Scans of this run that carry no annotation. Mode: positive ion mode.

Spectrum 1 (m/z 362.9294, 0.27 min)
strong (>30%): 90.9765 158.9680 226.9544 236.0440 240.9684
medium (5-30%): 104.9912 172.9790 214.0092 225.0419 361.0031

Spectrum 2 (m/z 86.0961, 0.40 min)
strong (>30%): 86.0958
medium (5-30%): 85.0852

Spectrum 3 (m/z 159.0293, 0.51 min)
strong (>30%): 159.0280
medium (5-30%): 80.0566 97.9674 113.0571 116.9885 131.9749 141.0153 147.1155 151.0533 151.0972

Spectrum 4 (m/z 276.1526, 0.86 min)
strong (>30%): 86.0946 113.0694 129.1031 150.0600 159.1133 213.0872 230.1425 258.1440 260.1135 261.0952

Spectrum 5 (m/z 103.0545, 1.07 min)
strong (>30%): 103.0543
weak (<5%): 84.9582

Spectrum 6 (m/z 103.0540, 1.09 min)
strong (>30%): 103.0549
medium (5-30%): 103.1007 103.5161
weak (<5%): 102.9690

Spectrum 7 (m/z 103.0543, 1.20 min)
strong (>30%): 103.0541
medium (5-30%): 102.0401 102.0554 102.0768 102.1285 103.0221

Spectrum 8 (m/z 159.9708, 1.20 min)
strong (>30%): 159.9697
medium (5-30%): 93.0206 114.0913 116.0747 116.9865 117.0578 132.0815 141.9724 144.0854 156.0258

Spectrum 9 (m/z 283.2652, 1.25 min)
strong (>30%): 152.0614 237.2221 257.2467
medium (5-30%): 95.0904 134.0752 136.0768 165.0544 169.1012 219.2155 283.2611

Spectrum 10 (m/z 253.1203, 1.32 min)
strong (>30%): 120.0831 136.0624 137.0454 253.1175
medium (5-30%): 117.0543 138.0455 147.0701 207.1110 229.0975 243.1254

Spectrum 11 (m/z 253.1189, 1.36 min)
strong (>30%): 136.0665 137.0466 253.1207
medium (5-30%): 99.0454 110.0722 115.9610 120.0801 133.0599 182.0804 195.1134

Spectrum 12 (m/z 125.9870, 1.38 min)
strong (>30%): 84.9597
medium (5-30%): 81.0535 96.9978 97.0613 102.9718 109.0381

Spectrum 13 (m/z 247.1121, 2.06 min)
strong (>30%): 247.1102
medium (5-30%): 114.0559 148.0989 158.0625 168.0862 175.1248 184.0769 185.1084 201.1083 229.1056

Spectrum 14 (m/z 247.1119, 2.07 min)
strong (>30%): 247.1127
medium (5-30%): 120.0808 156.0800 158.0601 168.0817 174.0923 184.0759 201.1068 212.0719 229.1028

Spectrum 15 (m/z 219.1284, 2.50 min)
strong (>30%): 137.0975 201.1141
medium (5-30%): 86.0939 119.0840 159.1197 183.1018 197.1057 202.1264 204.1200 214.1315

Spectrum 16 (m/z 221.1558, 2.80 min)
strong (>30%): 174.0938 221.1530
medium (5-30%): 105.0713 113.0971 117.0698 119.0888 149.0272 178.1346 179.0865 207.8017

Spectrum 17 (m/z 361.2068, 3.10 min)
strong (>30%): 361.2073
medium (5-30%): 86.0970 104.0526 120.0824 171.1152 183.0944 213.1218 221.1288 342.2267 344.1698

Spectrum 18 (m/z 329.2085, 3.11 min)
strong (>30%): 329.2087
medium (5-30%): 100.0770 116.0718 135.0838 213.1600 215.1393 291.1935 311.1889 327.1801 327.2271

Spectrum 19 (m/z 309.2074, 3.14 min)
strong (>30%): 86.0959 124.0786 129.1061 136.0767 138.0948 164.0733 261.1047 273.1859 307.1093 309.2069

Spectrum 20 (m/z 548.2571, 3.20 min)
strong (>30%): 548.2559
medium (5-30%): 104.0546 116.0715 175.0890 187.1077 201.1076 213.1240 300.1380 302.1506 417.2163

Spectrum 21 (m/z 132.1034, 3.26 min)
strong (>30%): 86.0946 132.1007
medium (5-30%): 90.0550 113.9660 117.0631
weak (<5%): 128.9477

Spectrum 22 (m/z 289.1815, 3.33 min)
strong (>30%): 289.1808
medium (5-30%): 79.0560 119.0855 120.0840 133.1009 137.0992 143.0915 158.1558 183.1431 287.1620

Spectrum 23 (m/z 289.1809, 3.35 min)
strong (>30%): 289.1816
medium (5-30%): 86.0953 119.0860 131.0888 145.1046 173.0957 177.1287 209.1219 251.1522 271.2095

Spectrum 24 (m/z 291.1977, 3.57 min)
strong (>30%): 291.1958
medium (5-30%): 86.0956 116.0684 145.0974 149.1004 159.1197 184.1377 273.1870 274.1901 275.1968

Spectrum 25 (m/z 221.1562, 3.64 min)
strong (>30%): 221.1552
medium (5-30%): 79.0546 93.0710 119.0872 132.1014 139.0819 147.1203 164.9908 193.1641 205.1379

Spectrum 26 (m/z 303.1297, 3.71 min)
strong (>30%): 95.0862 119.0854 147.1199 221.1560 238.1811 284.1348 303.1338
medium (5-30%): 154.0904 165.1308 250.1823

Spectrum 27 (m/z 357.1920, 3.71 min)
strong (>30%): 86.0967 147.0844 151.0802 151.1159 159.1192 169.0904 247.1330 265.1452 301.2144 321.2102

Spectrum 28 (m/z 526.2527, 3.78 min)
strong (>30%): 150.0600
medium (5-30%): 133.0315 151.0660 152.0544 279.2353 428.2811 523.3174
weak (<5%): 104.0535 229.1562 524.2874

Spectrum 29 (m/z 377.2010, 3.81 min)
strong (>30%): 189.1146 277.2158 295.2266 359.2051 375.2133
medium (5-30%): 116.0693 146.0958 275.1978 342.1737 375.2515

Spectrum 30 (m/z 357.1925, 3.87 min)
strong (>30%): 79.0542 113.0605 135.1181 163.1151 227.1347 247.1348 305.1772 339.1810 355.1653 355.2195

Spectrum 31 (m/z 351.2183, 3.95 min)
strong (>30%): 131.0859 151.1130 224.1333 241.1998 277.2177 295.2309 317.2111 349.2050 349.2545 351.2135

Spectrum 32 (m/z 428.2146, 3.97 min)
strong (>30%): 146.0285 428.2175
medium (5-30%): 138.0915 166.0887 213.1229 293.2091 313.1566 313.2417 426.2484 426.2766

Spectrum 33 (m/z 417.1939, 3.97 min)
strong (>30%): 319.2251 335.2206 417.1950
medium (5-30%): 161.0979 195.0919 219.1387 317.2055 380.2418 399.1791 415.2604

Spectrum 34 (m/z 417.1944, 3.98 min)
strong (>30%): 319.2256 399.1820 417.1971
medium (5-30%): 132.0800 301.2182 320.2320 353.2281 400.1786 415.1830 415.2498

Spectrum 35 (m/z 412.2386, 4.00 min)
strong (>30%): 277.2212 279.2328 295.2306 296.2328 412.2349
medium (5-30%): 145.1029 149.0976 280.2395 393.2282 394.2376

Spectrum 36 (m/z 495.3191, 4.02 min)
strong (>30%): 184.0746 213.1252
medium (5-30%): 184.1335 214.1273 312.1929
weak (<5%): 104.1069 185.0776 283.2062 478.2915 495.3175

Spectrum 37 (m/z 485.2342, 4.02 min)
strong (>30%): 203.0503 485.2378
medium (5-30%): 100.0223 116.0737 121.0659 204.0511 241.1246 243.0864 359.1626 429.2986

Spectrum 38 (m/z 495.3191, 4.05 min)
strong (>30%): 184.0753 213.1254
medium (5-30%): 116.0711 184.1358 214.1299 312.1928
weak (<5%): 86.0954 156.1403 283.2037 495.3145

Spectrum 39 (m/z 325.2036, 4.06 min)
strong (>30%): 83.0497 207.1398 309.2130 325.2044
medium (5-30%): 145.1010 273.1890 289.1819 291.1988 305.1763 307.1931

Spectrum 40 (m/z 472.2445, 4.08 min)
strong (>30%): 130.0502 180.1050 303.1731 347.1642 470.2723 472.2450
medium (5-30%): 181.1102 196.1317 451.1740 453.2374

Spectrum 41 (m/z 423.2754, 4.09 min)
strong (>30%): 120.0835 131.0863 185.1336 323.2405 351.2326 369.2449 387.2560 403.2521 405.2648 421.2620

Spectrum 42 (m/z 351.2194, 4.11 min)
strong (>30%): 157.1059 187.1148 295.2303 313.2406 314.2426 315.2011 331.1995 332.1914 333.2125 349.2006

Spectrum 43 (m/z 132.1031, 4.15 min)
strong (>30%): 86.0958 132.1043
medium (5-30%): 87.0963

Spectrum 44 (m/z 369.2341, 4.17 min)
strong (>30%): 97.0670 131.0853 133.1027 147.1187 331.1900 351.2365 353.2472 355.2622 367.1701 367.2100

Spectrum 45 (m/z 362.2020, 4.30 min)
strong (>30%): 362.2008
medium (5-30%): 121.1058 132.1058 157.0993 162.0219 193.1301 222.1501 268.1942 329.2043 345.2050

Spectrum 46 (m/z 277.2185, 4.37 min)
strong (>30%): 277.2169
medium (5-30%): 81.0689 93.0693 95.0847 107.0865 121.1013 133.0995 151.1185 221.1316 261.1533

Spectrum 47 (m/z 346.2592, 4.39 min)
strong (>30%): 327.2301 346.2631
medium (5-30%): 99.0796 133.1047 283.1717 293.2108 309.2312 329.2080 344.1918 344.2445

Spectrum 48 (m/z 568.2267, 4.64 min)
strong (>30%): 411.2223 429.2323 527.2020 545.2076
medium (5-30%): 373.2738 393.2145 412.2259 447.2492 509.1866 546.2164

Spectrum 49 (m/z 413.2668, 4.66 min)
strong (>30%): 413.2696
medium (5-30%): 86.0968 125.0632 185.1021 235.1629 237.1878 375.2513 395.2509 411.2386 411.2820

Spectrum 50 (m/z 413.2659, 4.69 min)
strong (>30%): 189.1255 413.2636
medium (5-30%): 135.0813 145.1044 169.1060 373.2731 393.2281 393.2836 395.2457 411.2132

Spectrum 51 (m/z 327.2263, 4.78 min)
strong (>30%): 83.0491 116.0730 157.1008 168.1400 175.1159 196.1377 307.1886 325.1986 327.2254
medium (5-30%): 289.1818

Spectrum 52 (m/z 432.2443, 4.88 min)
strong (>30%): 146.0281 432.2433
medium (5-30%): 228.1116 293.2137 355.2656 373.2726 399.3308 413.3105 414.2292 414.3105

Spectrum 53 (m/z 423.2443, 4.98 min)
strong (>30%): 277.2177 387.2532
medium (5-30%): 189.1162 295.2283 323.2590 351.2326 353.2510 369.2439 371.2588 388.2578

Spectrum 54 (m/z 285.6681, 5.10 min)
strong (>30%): 206.1161 224.1239 233.1295 242.1391 251.1360 260.1482 263.1527 272.1582
medium (5-30%): 153.0698 215.1227

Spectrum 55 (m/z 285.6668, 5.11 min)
strong (>30%): 215.1245 224.1275 233.1355 260.1463 272.1578
medium (5-30%): 147.1218 197.1058 206.1163 251.1477 274.1613

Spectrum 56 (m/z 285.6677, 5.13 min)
strong (>30%): 206.1155 215.1212 224.1282 233.1330 242.1401 251.1448 260.1512 272.1556
medium (5-30%): 159.1163 263.1550

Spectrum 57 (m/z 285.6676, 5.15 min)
strong (>30%): 215.1244 224.1279 233.1330 242.1350 251.1467
medium (5-30%): 212.7530 260.1529 262.8402 263.1529 272.1424

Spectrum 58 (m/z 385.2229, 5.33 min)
strong (>30%): 81.0702 113.0596 131.0878 153.0931 163.1117 217.1463 227.1307 353.2503 371.2671 385.2236

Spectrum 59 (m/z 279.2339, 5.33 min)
strong (>30%): 81.0704 93.0693 94.0749 109.1046 119.0627 123.1196 136.1202 145.0974 187.1488 270.1309

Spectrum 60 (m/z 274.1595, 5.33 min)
strong (>30%): 135.1195 181.1270 209.1204 227.1288
medium (5-30%): 111.0471 147.1194 191.1068 224.1289 233.1314 255.1623

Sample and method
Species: Mus musculus
MS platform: maXis
Strain: C57Bl/6
Method: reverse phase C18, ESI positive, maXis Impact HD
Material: feces
Antibiotics: none
Time: 6 months
Health: obese, CD8KO
Extract: ethanol-water (9:1)
Genotype: Cd8a knockout
Treatment: high-fat diet
Dataset: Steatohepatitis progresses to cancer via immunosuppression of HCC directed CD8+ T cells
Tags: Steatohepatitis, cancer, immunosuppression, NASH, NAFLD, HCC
